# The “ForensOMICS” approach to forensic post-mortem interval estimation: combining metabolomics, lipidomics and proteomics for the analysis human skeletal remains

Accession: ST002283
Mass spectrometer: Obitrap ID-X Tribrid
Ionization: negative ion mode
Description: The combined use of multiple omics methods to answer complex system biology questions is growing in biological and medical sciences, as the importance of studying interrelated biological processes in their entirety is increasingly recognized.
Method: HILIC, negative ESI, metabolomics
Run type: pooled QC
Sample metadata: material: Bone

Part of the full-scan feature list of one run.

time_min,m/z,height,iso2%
2.07,805.553,4.8e4,-
2.07,1083.783,4.7e4,-
2.07,939.720,4.6e4,-
2.07,415.245,4.6e4,-
2.08,400.284,2.5e5,-
2.08,353.214,2.2e5,-
2.08,596.999,1.9e5,-
2.08,941.735,1.4e5,-
2.08,771.531,1.3e5,-
2.08,734.515,1.1e5,-
2.08,469.351,1.0e5,-
2.08,429.298,9.4e4,-
2.08,582.048,9.3e4,-
2.08,395.315,8.3e4,-
2.08,1009.722,7.9e4,-
2.08,503.286,7.2e4,-
2.08,765.586,6.7e4,-
2.08,641.013,4.9e4,-
2.08,385.310,4.7e4,-
2.09,647.522,1.6e5,-
2.09,869.270,1.1e5,-
2.09,439.268,5.9e4,-
2.09,421.330,4.5e4,-
2.09,483.271,4.3e4,-
2.10,571.492,2.1e5,-
2.10,451.206,1.7e5,-
2.10,845.511,1.2e5,-
2.10,529.372,1.1e5,-
2.10,445.293,6.7e4,-
2.10,579.008,5.0e4,-
2.10,557.333,4.5e4,-
2.11,625.518,1.6e5,-
2.11,469.282,1.4e5,-
2.11,657.528,1.4e5,-
2.11,433.279,1.1e5,-
2.11,382.248,1.1e5,-
2.11,959.725,1.0e5,-
2.11,568.435,1.0e5,-
2.11,519.193,9.4e4,-
2.11,775.553,9.4e4,-
2.11,431.030,9.4e4,-
2.11,553.125,9.1e4,-
2.11,513.308,9.0e4,-
2.11,463.288,8.8e4,-
2.11,663.515,8.5e4,-
2.11,364.284,8.5e4,-
2.11,358.220,8.0e4,-
2.11,1054.753,7.6e4,-
2.11,509.286,7.4e4,-
2.11,643.532,7.0e4,-
2.11,675.442,6.8e4,-
2.11,451.341,6.6e4,-
2.11,466.298,6.6e4,-
2.11,405.226,6.5e4,-
2.11,457.279,6.4e4,-
2.11,463.341,6.2e4,-
2.11,389.196,6.1e4,-
2.11,468.367,5.7e4,-
2.11,1085.683,5.3e4,-
2.11,368.278,5.2e4,-
2.11,421.241,4.9e4,-
2.11,1080.729,4.5e4,-
2.11,417.299,4.3e4,-
2.12,378.299,2.2e5,-
2.12,1011.738,2.1e5,20
2.12,705.466,1.8e5,-
2.12,811.526,1.6e5,-
2.12,763.435,1.0e5,-
2.12,642.004,9.2e4,-
2.12,673.578,9.1e4,-
2.12,851.497,9.1e4,-
2.12,614.110,8.7e4,-
2.12,359.213,8.7e4,-
2.12,439.341,8.5e4,-
2.12,826.470,6.6e4,-
2.12,410.289,6.6e4,-
2.12,497.202,6.4e4,-
2.12,1082.780,5.7e4,-
2.12,427.280,4.9e4,-
2.12,470.354,4.4e4,-
2.13,648.526,7.6e4,-
2.13,379.241,6.8e4,-
2.13,929.702,6.5e4,-
2.13,1027.713,6.4e4,-
2.13,467.300,4.8e4,-
2.13,527.357,4.8e4,-
2.13,608.289,4.8e4,-
2.14,641.534,1.5e5,-
2.14,362.253,1.3e5,-
2.14,638.534,1.3e5,-
2.14,425.203,1.1e5,-
2.14,1068.767,9.5e4,-
2.14,683.474,9.3e4,-
2.14,666.565,8.5e4,-
2.14,406.257,8.3e4,-
2.14,711.466,8.1e4,-
2.14,658.531,7.3e4,-
2.14,912.656,7.2e4,-
2.14,960.729,6.4e4,-
2.14,1048.796,6.2e4,-
